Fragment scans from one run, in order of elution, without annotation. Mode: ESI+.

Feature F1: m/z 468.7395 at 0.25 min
> 70 % | 174.8951
10–30 % | 176.8955; 180.9744; 196.8778; 198.9850; 212.8520; 216.9954; 271.0077; 289.0194; 374.8967
≤ 10 % | 158.9230; 210.9863; 217.9973; 218.9325; 228.9975; 236.9420; 254.9581; 272.0085; 272.9980; 274.9023; 326.9744; 356.8922

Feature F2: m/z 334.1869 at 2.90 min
> 70 % | 332.2214
10–30 % | 134.0976; 172.1127; 186.1285; 210.1494; 214.1601; 232.1690
≤ 10 % | 123.0418; 124.0765; 135.1049; 136.0764; 138.0923; 154.0894; 190.0918; 202.1304; 205.0830; 228.1561; 242.0901; 268.1915; 283.1051; 297.1190; 317.1089

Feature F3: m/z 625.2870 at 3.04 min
> 70 % | 622.0294
10–30 % | 540.0068; 623.0328
≤ 10 % | 140.0702; 287.1400; 393.9724; 413.9784; 455.9878; 475.9929; 477.9890; 541.0102; 558.0161

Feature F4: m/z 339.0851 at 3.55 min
> 70 % | 164.0707
30–70 % | 136.0761
10–30 % | 165.0733; 182.0819
≤ 10 % | 123.0814; 123.1172; 124.0743; 137.0790; 145.0669; 152.0719; 158.0970; 163.1143; 166.0809; 174.0949; 183.0776; 194.0818; 236.1682; 267.0608; 278.2075; 323.2042; 337.1313; 339.0829

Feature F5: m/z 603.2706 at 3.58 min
> 70 % | 415.1654
30–70 % | 245.0712; 263.0813
10–30 % | 227.0600; 416.1685
≤ 10 % | 228.0652; 246.0752; 264.0846; 281.0923; 417.1712; 433.1766

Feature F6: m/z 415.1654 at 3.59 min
> 70 % | 245.0710; 263.0815
30–70 % | 227.0601
10–30 % | 209.0492; 246.0734; 264.0848
≤ 10 % | 153.0235; 171.0333; 189.0447; 228.0640; 247.0718; 281.0916; 397.2648; 413.2506; 415.1647

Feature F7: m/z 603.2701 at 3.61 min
> 70 % | 415.1648
30–70 % | 263.0820
10–30 % | 227.0598; 245.0700; 416.1623
≤ 10 % | 124.0751; 200.1087; 228.0630; 247.0962; 264.0853; 269.0910; 281.0884; 297.1297; 334.1028; 345.1578; 371.1209; 414.1551; 417.1339; 417.1882; 419.1674; 433.1781; 603.2761

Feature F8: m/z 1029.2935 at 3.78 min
> 70 % | 387.0783
30–70 % | 369.0635; 699.1752; 700.1805
10–30 % | 388.0774; 701.1693
≤ 10 % | 343.0909; 347.1511; 370.0710; 375.0872; 387.0262; 405.0919; 468.1939; 483.1897

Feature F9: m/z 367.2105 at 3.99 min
> 70 % | 367.2098
10–30 % | 365.1949
≤ 10 % | 84.0810; 93.0704; 111.0810; 119.0854; 142.0891; 146.0647; 163.0744; 166.0593; 193.0843; 217.1626; 239.1779; 254.1418; 277.1045; 278.1096; 287.1523; 301.2025; 348.2147

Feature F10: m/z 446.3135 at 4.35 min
> 70 % | 160.0973
10–30 % | 142.0874; 332.2096
≤ 10 % | 95.0619; 101.0593; 110.0717; 118.0865; 126.0905; 130.0864; 133.0662; 136.0621; 149.0985; 161.1010; 180.1060; 242.1749; 260.1811; 302.1904; 314.2003; 333.2096; 402.2780; 404.2910; 446.3121

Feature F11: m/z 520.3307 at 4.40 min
> 70 % | 520.3304
≤ 10 % | 133.1015; 144.0834; 145.1029; 161.0968; 185.1352; 193.1153; 214.1246; 215.1308; 262.1508; 289.1545; 384.2565; 402.2711; 420.2801; 421.2797; 466.4116; 477.1194; 501.2917; 503.2936; 505.1521; 517.2896; 518.3102

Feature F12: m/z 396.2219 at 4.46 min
> 70 % | 378.2087; 396.2224
30–70 % | 107.0502; 230.1548
10–30 % | 103.0554; 105.0681; 131.0515; 231.1561; 248.1667; 379.2130
≤ 10 % | 91.0576; 117.0738; 133.0664; 133.1043; 139.0778; 143.0830; 145.0621; 197.1142; 209.0816; 298.1852; 380.2209; 394.2657

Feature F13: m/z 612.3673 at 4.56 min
> 70 % | 487.2810; 612.3666
10–30 % | 180.1042; 488.2880
≤ 10 % | 110.0724; 126.0921; 130.0524; 181.1064; 265.1075; 289.1797; 303.1774; 304.1772; 309.1713; 339.1297; 351.2234; 359.1874; 367.1930; 383.2809; 386.0377; 484.2754; 489.2907; 610.3777

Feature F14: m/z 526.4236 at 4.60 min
> 70 % | 331.0827; 526.4255
10–30 % | 199.1825; 216.2085; 332.0877; 524.3630; 524.4125
≤ 10 % | 86.0983; 114.0938; 123.0423; 145.1012; 153.0550; 197.0782; 199.1460; 315.0517; 316.0569; 333.0809; 467.3874; 468.3880; 480.3483; 523.2890; 523.3373

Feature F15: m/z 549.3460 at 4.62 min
> 70 % | 300.1846
30–70 % | 299.1778
10–30 % | 301.1897; 424.2628; 425.2689; 549.3466
≤ 10 % | 302.1916; 426.2720; 547.3609

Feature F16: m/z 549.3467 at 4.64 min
> 70 % | 300.1849
30–70 % | 299.1774
10–30 % | 301.1891; 424.2627; 425.2688; 549.3469
≤ 10 % | 302.1908; 426.2735

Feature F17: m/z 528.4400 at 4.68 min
> 70 % | 331.0840
30–70 % | 526.4301; 528.4376
10–30 % | 114.0894; 199.1796; 332.0875; 510.4324; 511.4384; 526.3838
≤ 10 % | 123.0448; 159.1120; 167.1436; 209.0822; 216.2046; 283.1204; 287.0589; 295.1531; 297.1603; 315.0506; 316.0581; 333.0831; 525.2908

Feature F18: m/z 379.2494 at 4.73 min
> 70 % | 379.2452
30–70 % | 93.0693; 221.1146
10–30 % | 95.0499; 105.0752; 109.1034; 121.0656; 121.1014; 143.0882; 147.1203; 153.0899; 159.1218; 171.1146; 202.1124; 213.1305; 267.1148; 323.1520; 363.2564; 377.1663; 377.2314

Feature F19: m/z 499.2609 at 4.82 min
> 70 % | 305.1293
30–70 % | 269.1088; 287.1185; 386.2721
10–30 % | 270.1084; 288.1215; 306.1282; 368.2596; 404.2843; 499.2549
≤ 10 % | 109.1035; 135.1182; 173.0972; 173.1323; 179.0688; 185.1378; 237.1125; 257.1105; 273.1046; 281.1397; 497.2750; 497.3098

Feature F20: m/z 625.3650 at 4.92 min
> 70 % | 622.0338
10–30 % | 540.0093; 623.0352
≤ 10 % | 156.1765; 295.1127; 331.9590; 393.9722; 413.9817; 455.9923; 475.9973; 477.9939; 541.0140; 558.0199

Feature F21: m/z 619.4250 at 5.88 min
> 70 % | 540.0114
30–70 % | 477.9923; 558.0244
10–30 % | 331.9565; 393.9736; 413.9855; 415.9769; 455.9928; 475.9951
≤ 10 % | 186.9700; 245.9372; 287.9518; 289.9444; 290.9274; 291.9401; 311.9500; 351.9630; 353.9627; 395.9705; 453.3411; 457.9864; 541.0169

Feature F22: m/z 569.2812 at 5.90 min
> 70 % | 569.2788
≤ 10 % | 123.0444; 123.0831; 158.0832; 163.0750; 177.1008; 195.0994; 223.1016; 239.0861; 256.1323; 257.1276; 265.1049; 273.1589; 299.2602; 347.2598; 497.2879; 509.2633; 523.2427; 525.2366; 555.2576; 567.2645; 567.3962

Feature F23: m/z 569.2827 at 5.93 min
> 70 % | 569.2822
10–30 % | 273.1646; 567.2705
≤ 10 % | 121.0681; 123.0408; 163.0750; 177.1265; 197.0760; 200.1431; 237.1079; 251.1272; 256.1362; 265.1454; 267.1266; 295.1206; 295.1459; 299.2592; 311.1490; 325.1192; 488.2863; 511.2575; 523.2520

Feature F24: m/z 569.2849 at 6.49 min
> 70 % | 569.2798
10–30 % | 123.0428; 567.2671
≤ 10 % | 133.0879; 155.0735; 195.1039; 243.1379; 251.1332; 255.0779; 269.1383; 397.2076; 523.2461; 527.3438; 566.3456; 567.3898

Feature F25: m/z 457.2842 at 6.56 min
> 70 % | 155.0128; 457.2848
30–70 % | 98.9856
≤ 10 % | 121.1027; 123.0455; 123.0839; 137.0549; 137.1015; 137.1344; 156.0154; 157.0168; 159.1206; 161.1008; 173.0260; 187.1486; 195.1042; 203.1436; 203.1818; 209.0840; 215.1509; 237.1140; 295.1609

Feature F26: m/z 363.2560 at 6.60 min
> 70 % | 363.2527
30–70 % | 347.2639
10–30 % | 137.0628; 151.0789; 165.0541; 194.1313; 348.2725

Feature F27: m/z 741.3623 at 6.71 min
> 70 % | 741.3587
10–30 % | 421.2426
≤ 10 % | 195.1009; 209.0878; 235.1350; 249.1882; 321.1550; 422.2421; 739.4990

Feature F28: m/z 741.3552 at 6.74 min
> 70 % | 741.3561
≤ 10 % | 223.1044; 311.1503; 341.1664; 419.1882; 421.2379; 681.3741; 738.5099; 739.4996

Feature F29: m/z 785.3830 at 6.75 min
> 70 % | 785.3832
≤ 10 % | 89.0625; 137.0582; 193.0874; 209.0795; 237.1124; 247.2144; 251.1294; 411.2216; 421.2411; 425.2292; 439.2287; 443.2252; 665.4340; 685.4520

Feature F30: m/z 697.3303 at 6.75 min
> 70 % | 697.3290
≤ 10 % | 123.0420; 137.0590; 165.0931; 191.1167; 195.1012; 291.2381; 636.3428; 694.4339; 694.5031; 695.3725

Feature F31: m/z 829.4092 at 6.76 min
> 70 % | 829.4089
≤ 10 % | 123.0459; 123.0830; 221.1364; 311.1580; 411.2175; 480.2074; 529.2587; 728.4821; 729.4738

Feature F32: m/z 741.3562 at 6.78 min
> 70 % | 741.3563
≤ 10 % | 89.0602; 133.0891; 150.1013; 177.1136; 247.2079; 291.2403; 293.1331; 421.2340; 621.4114; 639.4124; 738.4938; 739.4374; 739.5176

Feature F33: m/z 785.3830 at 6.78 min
> 70 % | 785.3847
≤ 10 % | 133.0863; 147.0833; 223.1004; 237.1146; 247.2102; 251.1263; 291.2353; 349.2632; 371.1781; 421.2516; 445.2146; 665.4460; 683.4504; 684.4422; 685.4608; 705.4828; 749.4573; 783.4292

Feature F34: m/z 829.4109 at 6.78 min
> 70 % | 829.4103
≤ 10 % | 133.0898; 267.1254; 323.1935; 422.2427; 727.4764; 728.4719; 743.2974; 827.3864

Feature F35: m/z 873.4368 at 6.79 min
> 70 % | 873.4360
≤ 10 % | 133.0870; 177.1159; 267.1232; 291.2338; 697.3463; 772.5005; 871.4070; 871.5037

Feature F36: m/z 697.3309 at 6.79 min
> 70 % | 697.3300
≤ 10 % | 89.0613; 133.0880; 165.0940; 177.1128; 247.2078; 267.1243; 293.1399; 335.1465; 387.2769; 655.3755; 661.3937; 668.3365

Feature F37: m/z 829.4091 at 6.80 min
> 70 % | 829.4117
≤ 10 % | 131.0757; 133.0890; 165.0943; 177.1131; 191.1055; 247.2137; 291.2364; 353.1638; 709.4586; 727.4749; 728.4812; 729.4750; 793.5040; 827.3978

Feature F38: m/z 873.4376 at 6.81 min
> 70 % | 873.4377
≤ 10 % | 133.0891; 149.0961; 165.0933; 175.0998; 177.1134; 181.0833; 221.1424; 237.1180; 291.2369; 753.4675; 772.4975; 773.4965; 871.4182

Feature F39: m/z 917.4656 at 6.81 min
> 70 % | 917.4636
≤ 10 % | 133.0903; 447.1647; 815.4948; 816.5169; 817.5287; 818.4691; 913.4510; 915.5260

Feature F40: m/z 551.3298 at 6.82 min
> 70 % | 551.3281
30–70 % | 523.2776
10–30 % | 89.0615; 133.0903; 147.0820; 177.1163; 247.2110; 522.2645; 524.2711; 525.2928; 535.2753; 548.3059; 548.7896; 549.2882; 549.3453; 549.6545
≤ 10 % | 181.0834; 207.0540; 295.1511; 451.2415; 507.3029; 509.2133

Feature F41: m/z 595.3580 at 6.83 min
> 70 % | 595.3561
10–30 % | 133.0881; 551.3306; 593.3516; 593.6870
≤ 10 % | 89.0603; 121.0700; 146.0958; 149.0982; 166.0933; 177.1141; 277.0938; 388.2067; 407.2127; 451.2378; 495.2607; 539.2843; 551.8354; 566.0045; 566.3385; 573.3312; 578.6928

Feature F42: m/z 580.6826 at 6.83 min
> 70 % | 580.6817
10–30 % | 133.0872; 177.1138; 407.2118; 529.3224; 529.8245; 578.6749
≤ 10 % | 89.0621; 102.0719; 121.0670; 147.0843; 165.0942; 243.1241; 247.2084; 291.2387; 301.1422; 451.2358; 495.2595; 551.3240; 551.6622; 551.9930; 579.0123

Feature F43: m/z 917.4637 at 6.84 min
> 70 % | 917.4658
≤ 10 % | 133.0872; 175.0982; 247.1878; 247.2065; 251.1280; 291.2330; 816.5228; 817.5278; 838.5780; 914.4691

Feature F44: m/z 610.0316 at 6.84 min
> 70 % | 610.0331
10–30 % | 573.3505
≤ 10 % | 89.0615; 102.0682; 121.0663; 124.0830; 133.0874; 144.0789; 147.0809; 177.1129; 247.2056; 291.2327; 407.2114; 451.2378; 495.2602; 539.3009; 573.8586; 580.6791; 581.0105; 581.3484; 608.0317; 608.3629

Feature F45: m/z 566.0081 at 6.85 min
> 70 % | 566.0029
10–30 % | 121.0660; 133.0881; 144.0800; 147.0825; 247.2083; 407.2124; 451.2345; 495.2626; 529.3229; 529.8277; 563.9990; 564.3289
≤ 10 % | 89.0604; 166.0910; 174.0748; 177.1146; 277.0957; 363.1837; 452.2391; 463.2538; 536.6577

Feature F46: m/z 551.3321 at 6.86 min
> 70 % | 551.3316
30–70 % | 523.2787
10–30 % | 89.0611; 133.0885; 495.2811; 524.2834; 525.2927; 535.2805; 549.3251; 549.6545
≤ 10 % | 144.0776; 147.0815; 247.2073; 363.1850; 407.2104; 449.2431; 451.2397; 453.2662; 507.3131; 507.8138; 522.2741; 548.7918

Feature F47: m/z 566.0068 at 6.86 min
> 70 % | 566.0049
10–30 % | 133.0882; 563.9944; 564.3349
≤ 10 % | 89.0603; 121.0666; 166.0921; 177.1154; 199.0986; 221.1432; 247.2098; 291.2350; 305.1593; 363.1789; 407.2095; 435.2259; 451.2346; 452.2435; 495.2666; 507.2863; 529.3124; 536.6545

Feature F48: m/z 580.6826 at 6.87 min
> 70 % | 580.6799
10–30 % | 89.0605; 121.0668; 133.0877; 529.3239; 578.6757; 579.0094
≤ 10 % | 102.0684; 144.0784; 166.0938; 177.1167; 247.2094; 291.2369; 363.1805; 407.2091; 451.2383; 495.2661; 529.8218; 530.3323; 551.3319; 551.6620; 551.9934

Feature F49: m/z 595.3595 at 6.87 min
> 70 % | 595.3596
≤ 10 % | 89.0614; 102.0685; 133.0887; 165.0929; 166.0928; 177.1150; 247.2126; 388.2094; 407.2157; 451.2383; 463.2565; 495.2712; 539.2770; 551.3360; 551.8394; 552.3404; 566.0021; 566.6667; 567.2637; 593.3489; 593.6873

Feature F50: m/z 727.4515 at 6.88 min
> 70 % | 727.4473
≤ 10 % | 87.0477; 89.0617; 121.0672; 124.0826; 133.0887; 144.0794; 147.0827; 165.0937; 166.0949; 177.1164; 247.2103; 248.2158; 291.2347; 407.2104; 451.2362; 495.2664; 683.4229; 683.9266; 684.4216; 724.4417; 725.4554

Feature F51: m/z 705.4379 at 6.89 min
> 70 % | 705.4352
≤ 10 % | 89.0620; 121.0672; 124.0832; 131.0719; 133.0882; 144.0809; 147.0845; 165.0950; 166.0925; 177.1149; 221.1452; 247.2101; 291.2381; 407.2119; 451.2399; 661.4089; 661.9116; 662.4091; 702.4229; 702.9326; 703.4367

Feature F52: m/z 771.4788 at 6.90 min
> 70 % | 771.4766
≤ 10 % | 87.0472; 89.0620; 121.0674; 124.0829; 133.0891; 144.0816; 147.0823; 177.1164; 188.1029; 247.2116; 291.2351; 407.2164; 451.2418; 705.4338; 705.9436; 727.4471; 727.9487; 728.4463; 768.4692; 768.9713; 769.4864

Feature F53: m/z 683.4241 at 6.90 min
> 70 % | 683.4210
≤ 10 % | 89.0612; 121.0670; 124.0810; 133.0882; 144.0801; 165.0937; 177.1147; 188.1078; 221.1429; 247.2100; 291.2371; 292.2401; 407.2095; 451.2417; 495.2638; 639.3929; 639.8980; 640.3773; 680.4173; 680.9136; 681.4036

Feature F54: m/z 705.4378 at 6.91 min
> 70 % | 705.4346
≤ 10 % | 89.0617; 102.0706; 121.0674; 133.0886; 144.0795; 155.1031; 165.0940; 166.0934; 177.1151; 247.2106; 291.2384; 407.2128; 451.2380; 495.2630; 639.9019; 661.4090; 661.9125; 662.3868; 702.4255; 702.9221; 703.4464

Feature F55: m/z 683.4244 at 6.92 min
> 70 % | 683.4217
≤ 10 % | 89.0616; 102.0692; 121.0679; 124.0836; 133.0883; 144.0812; 155.1024; 166.0945; 177.1153; 221.1397; 247.2117; 291.2384; 407.2126; 451.2405; 495.2711; 639.3977; 639.9005; 640.3872; 680.4124; 680.9111; 681.4135

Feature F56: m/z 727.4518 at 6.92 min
> 70 % | 727.4499
≤ 10 % | 89.0618; 121.0677; 124.0831; 133.0886; 144.0802; 146.0983; 147.0843; 155.1013; 166.0951; 177.1150; 221.1411; 247.2116; 248.2141; 291.2386; 407.2158; 451.2394; 661.4081; 683.4263; 683.9212; 684.4200; 724.4394

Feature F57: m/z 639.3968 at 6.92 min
> 70 % | 639.3947
≤ 10 % | 89.0606; 121.0670; 124.0852; 131.0736; 133.0887; 144.0804; 147.0832; 165.0946; 166.0918; 177.1155; 247.2105; 291.2340; 407.2103; 451.2419; 495.2662; 595.3665; 596.3367; 596.8352; 636.3865; 636.8925; 637.3912

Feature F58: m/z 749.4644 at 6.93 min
> 70 % | 749.4622
≤ 10 % | 89.0616; 121.0655; 124.0857; 133.0883; 144.0810; 147.0845; 166.0948; 177.1161; 210.1250; 247.2116; 291.2350; 407.2102; 451.2430; 495.2676; 683.4247; 683.9213; 705.4371; 705.9331; 746.4624; 746.9532; 747.4557

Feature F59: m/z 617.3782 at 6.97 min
> 70 % | 617.3754
≤ 10 % | 89.0608; 121.0663; 133.0874; 135.0807; 177.1117; 247.2104; 291.2363; 319.2267; 331.9576; 393.9740; 407.2105; 413.9853; 415.9712; 455.9954; 457.9847; 476.0003; 477.9971; 540.0091; 558.0178; 573.3608; 614.3712

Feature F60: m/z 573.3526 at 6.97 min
> 70 % | 573.3502
≤ 10 % | 80.0562; 89.0611; 102.0688; 121.0660; 123.0453; 129.0735; 133.0886; 134.0916; 135.0815; 145.0999; 147.0817; 165.0939; 177.1150; 247.2122; 291.2346; 341.2076; 407.2102; 451.2321; 530.2880; 570.3389; 570.8459

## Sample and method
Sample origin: Ceratotherium simum simum
Acquired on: maXis
Preparation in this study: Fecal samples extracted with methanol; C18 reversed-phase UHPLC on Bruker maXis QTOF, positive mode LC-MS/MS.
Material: feces
Extract: methanol
Method: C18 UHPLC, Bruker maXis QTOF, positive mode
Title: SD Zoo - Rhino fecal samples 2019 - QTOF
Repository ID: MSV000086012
